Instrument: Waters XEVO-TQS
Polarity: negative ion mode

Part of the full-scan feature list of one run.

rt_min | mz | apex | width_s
1.16 | 173.257 | 5.3e6 | 10
1.16 | 311.440 | 5.2e6 | 12
1.16 | 311.248 | 5.2e6 | 10
1.16 | 173.193 | 5.1e6 | 27
1.16 | 310.800 | 5.1e6 | 16
1.16 | 311.312 | 5.0e6 | 14
1.16 | 311.120 | 4.9e6 | 14
1.16 | 182.286 | 4.4e6 | 8
1.16 | 310.864 | 4.4e6 | 16
1.16 | 181.838 | 4.3e6 | 18
1.16 | 181.582 | 4.2e6 | 12
1.16 | 172.424 | 1.8e6 | 55
1.16 | 175.114 | 1.3e6 | 22
1.19 | 172.873 | 7.7e6 | 10
1.19 | 173.001 | 5.6e6 | 18
1.19 | 339.357 | 1.9e6 | 59
1.19 | 282.947 | 1.7e6 | 82
1.19 | 283.267 | 1.4e6 | 33
1.19 | 78.798 | 1.2e6 | 18
1.19 | 174.986 | 1.0e6 | 8
1.22 | 283.395 | 2.5e6 | 12
1.22 | 296.970 | 2.1e6 | 18
1.22 | 254.901 | 1.8e6 | 24
1.22 | 325.783 | 1.5e6 | 14
1.22 | 255.477 | 1.2e6 | 35
1.26 | 62.211 | 5.8e6 | 18
1.26 | 236.267 | 1.5e6 | 35
1.26 | 325.847 | 1.4e6 | 18
1.29 | 61.635 | 6.7e6 | 16
1.29 | 62.275 | 5.6e6 | 20
1.29 | 60.546 | 4.9e6 | 18
1.29 | 236.395 | 2.0e6 | 10
1.29 | 283.139 | 1.8e6 | 29
1.29 | 235.243 | 1.7e6 | 18
1.29 | 154.878 | 1.5e6 | 22
1.29 | 237.036 | 1.3e6 | 14
1.29 | 297.162 | 1.2e6 | 12
1.33 | 62.339 | 4.3e6 | 16
1.33 | 234.538 | 3.0e6 | 10
1.33 | 233.258 | 2.8e6 | 12
